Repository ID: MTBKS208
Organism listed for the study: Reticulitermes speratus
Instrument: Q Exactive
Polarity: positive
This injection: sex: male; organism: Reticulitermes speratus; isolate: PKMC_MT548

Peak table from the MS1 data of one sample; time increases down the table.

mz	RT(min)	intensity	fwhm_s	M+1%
420.3194	19.97	3.5e4	9	-
658.5101	19.97	2.6e4	37	-
373.9009	20.00	2.4e4	18	-
266.1985	20.00	2.3e4	110	-
288.9930	20.00	2.3e4	107	-
346.9845	20.02	2.4e4	28	-
254.8811	20.02	2.1e4	72	-
260.1536	20.05	2.6e4	21	-
960.5950	20.05	2.1e4	8	-
378.9778	20.07	2.4e4	18	-
340.0634	20.07	2.3e4	12	-
510.3921	20.10	3.2e4	15	-
360.1919	20.10	2.2e4	11	-
660.2744	20.10	2.1e4	37	-
504.3900	20.13	6.1e4	9	33
238.0151	20.15	4.5e4	18	-
429.4053	20.15	3.3e4	24	-
277.9098	20.15	2.6e4	41	-
346.9748	20.15	2.2e4	42	-
422.3029	20.19	6.4e4	44	-
372.3472	20.19	3.3e4	10	-
423.3064	20.19	3.0e4	23	-
339.3450	20.21	5.6e4	39	-
406.3291	20.24	8.2e4	48	28
465.1443	20.24	2.9e4	28	-
272.0107	20.24	2.3e4	87	-
311.9457	20.24	2.3e4	62	-
264.9608	20.24	2.2e4	60	-
614.4840	20.28	2.8e4	28	-
466.3291	20.32	2.6e4	10	-
304.2665	20.35	4.5e4	19	-
330.9158	20.35	2.6e4	29	-
379.0977	20.35	2.3e4	99	-
332.0682	20.38	2.5e4	273	-
336.3260	20.41	3.9e4	17	-
784.4895	20.41	2.6e4	22	-
310.9775	20.41	2.4e4	74	-
385.9906	20.41	2.3e4	18	-
446.2912	20.44	4.3e4	24	-
256.2270	20.44	3.4e4	13	-
436.3423	20.44	2.8e4	14	-
328.0112	20.44	2.6e4	16	-
261.9607	20.44	2.3e4	177	-
788.6094	20.47	3.4e4	10	-
309.0555	20.47	2.8e4	26	-
525.3191	20.47	2.5e4	7	-
555.3538	20.47	2.4e4	36	-
509.3451	20.50	5.3e4	10	-
373.2883	20.53	3.1e4	8	-
794.3244	20.56	2.5e4	64	-
305.2424	20.56	2.1e4	17	-
401.7636	20.61	2.7e4	61	-
225.1023	20.63	3.8e4	24	-
279.0322	20.69	2.2e4	35	-
658.5103	20.72	2.9e4	133	-
429.4052	20.72	2.7e4	14	-
518.4056	20.76	7.7e4	12	-
270.2427	20.76	2.9e4	13	-
480.2346	20.76	2.4e4	34	-
310.9775	20.76	2.3e4	16	-
294.8671	20.76	2.3e4	76	-
227.1640	20.76	2.1e4	16	-
254.2115	20.76	2.1e4	16	-
343.2842	20.79	5.9e4	14	-
401.2619	20.79	5.4e4	69	-
250.1778	20.79	4.2e4	11	-
243.1955	20.79	3.8e4	14	-
417.3687	20.79	2.9e4	11	-
298.8779	20.79	2.2e4	168	-
386.3262	20.83	7.8e4	11	-
365.2661	20.83	5.1e4	7	-
678.4704	20.83	3.4e4	18	-
345.9398	20.83	2.7e4	60	-
441.8884	20.83	2.6e4	75	-
249.1848	20.83	2.1e4	150	-
245.1748	20.86	2.4e4	31	-
700.5574	20.88	4.3e4	8	-
632.4369	20.88	3.9e4	14	-
491.4574	20.88	3.7e4	8	-
249.2060	20.88	2.1e4	36	-
256.9040	20.90	2.1e4	14	-
262.1652	20.92	3.1e4	23	-
681.2527	20.92	2.6e4	19	-
323.9571	20.92	2.3e4	37	-
251.0468	20.92	2.1e4	100	-
304.2664	20.99	4.6e4	26	-
565.3627	20.99	2.9e4	133	-
318.2274	20.99	2.3e4	46	-
304.1931	20.99	2.1e4	33	-
463.4259	21.02	5.9e4	9	-
366.8656	21.02	3.5e4	21	-
828.5164	21.02	2.4e4	38	-
555.3543	21.02	2.3e4	20	-
338.0089	21.02	2.3e4	31	-
247.0865	21.02	2.2e4	78	-
334.3104	21.04	6.9e4	9	-
490.4106	21.04	4.3e4	13	-
523.3612	21.04	3.5e4	9	-
300.0240	21.04	2.4e4	39	-
702.5368	21.10	2.5e4	98	-
415.3417	21.10	2.2e4	22	-
304.2299	21.13	4.8e4	63	-
761.2201	21.13	3.3e4	46	-
656.5310	21.13	3.2e4	8	-
380.9484	21.13	2.6e4	22	-
274.0178	21.13	2.5e4	71	-
326.2952	21.13	2.2e4	91	-
354.9148	21.16	2.3e4	13	-
307.9768	21.16	2.2e4	35	-
490.3739	21.18	2.7e4	16	-
335.2219	21.21	2.3e4	46	-
513.8427	21.23	4.6e4	33	-
317.9852	21.23	2.5e4	63	-
632.4371	21.26	2.3e4	8	-
239.1430	21.26	2.2e4	27	-
555.3533	21.29	2.7e4	15	-
326.9957	21.29	2.4e4	17	-
412.3786	21.31	3.3e4	9	-
382.3678	21.34	3.1e4	9	-
392.9939	21.38	2.6e4	219	-
539.3351	21.41	8.5e4	10	-
334.3103	21.41	6.6e4	11	-
419.3307	21.41	4.0e4	10	-
400.2147	21.41	3.5e4	6	-
430.2737	21.41	2.9e4	11	-
310.9773	21.41	2.6e4	24	-
515.1794	21.41	2.1e4	40	-
395.2203	21.44	8.6e4	11	-
589.2485	21.44	6.5e4	11	-
428.2950	21.44	6.3e4	13	-
455.2561	21.44	4.3e4	9	-
393.2198	21.44	4.0e4	11	-
397.2156	21.44	3.6e4	10	-
427.2611	21.44	3.5e4	8	-
411.2426	21.44	3.5e4	10	-
522.1653	21.44	3.5e4	11	-
506.1918	21.44	3.3e4	11	-
784.4899	21.44	3.2e4	64	-
498.2618	21.44	3.0e4	11	-
723.3605	21.44	2.7e4	36	-
327.9041	21.44	2.7e4	118	-
488.3365	21.44	2.7e4	8	-
828.5171	21.44	2.7e4	24	-
295.1491	21.44	2.5e4	62	-
386.2537	21.44	2.5e4	125	-
296.9708	21.44	2.2e4	108	-
469.3060	21.47	3.7e4	11	-
395.2767	21.47	2.9e4	93	-
794.3253	21.47	2.8e4	62	-
534.1924	21.47	2.2e4	9	-
254.0313	21.47	2.1e4	9	-
657.5606	21.47	2.1e4	8	-
660.2740	21.47	2.1e4	13	-
433.2143	21.50	2.8e4	94	-
315.1414	21.50	2.7e4	31	-
339.3451	21.50	2.5e4	29	-
415.3417	21.50	2.2e4	42	-
378.9779	21.53	6.9e4	7	-
380.0161	21.53	6.1e4	7	-
377.0184	21.53	4.9e4	54	-
545.8690	21.53	3.8e4	13	-
223.9884	21.53	3.7e4	13	-
359.9469	21.53	3.6e4	19	-
317.9358	21.53	3.5e4	9	-
262.0691	21.53	2.7e4	27	-
532.4208	21.53	2.6e4	7	-
336.2015	21.53	2.3e4	36	-
259.0719	21.53	2.1e4	31	-
342.3367	21.56	5.5e4	11	-
288.9929	21.56	2.4e4	108	-
337.1963	21.59	2.2e4	18	-
568.4781	21.62	3.3e4	11	-
326.9967	21.62	2.3e4	32	-
332.9594	21.68	3.0e4	111	-
323.9569	21.68	2.7e4	22	-
229.1434	21.68	2.3e4	50	-
338.9076	21.68	2.1e4	16	-
439.3183	21.71	7.5e4	11	39
434.3630	21.71	6.2e4	10	-
455.2925	21.71	5.7e4	10	-
323.9316	21.71	3.4e4	27	-
465.4419	21.74	4.4e4	10	-
646.4524	21.74	2.7e4	15	-
272.0107	21.74	2.1e4	52	-
435.3470	21.76	4.4e4	10	-
441.8883	21.76	2.5e4	35	-
446.1205	21.79	2.6e4	77	-
305.2424	21.79	2.4e4	33	-
294.8670	21.79	2.3e4	67	-
252.9797	21.81	2.4e4	119	-
452.8729	21.81	2.2e4	24	-
452.3219	21.81	2.1e4	17	-
380.9484	21.84	3.1e4	26	-
524.4522	21.87	5.8e4	9	-
304.2652	21.87	4.3e4	13	-
379.0976	21.87	2.6e4	35	-
458.3841	21.90	2.7e4	60	-
387.9522	21.90	2.3e4	15	-
334.9597	21.93	2.8e4	127	-
563.5153	21.96	3.5e4	8	-
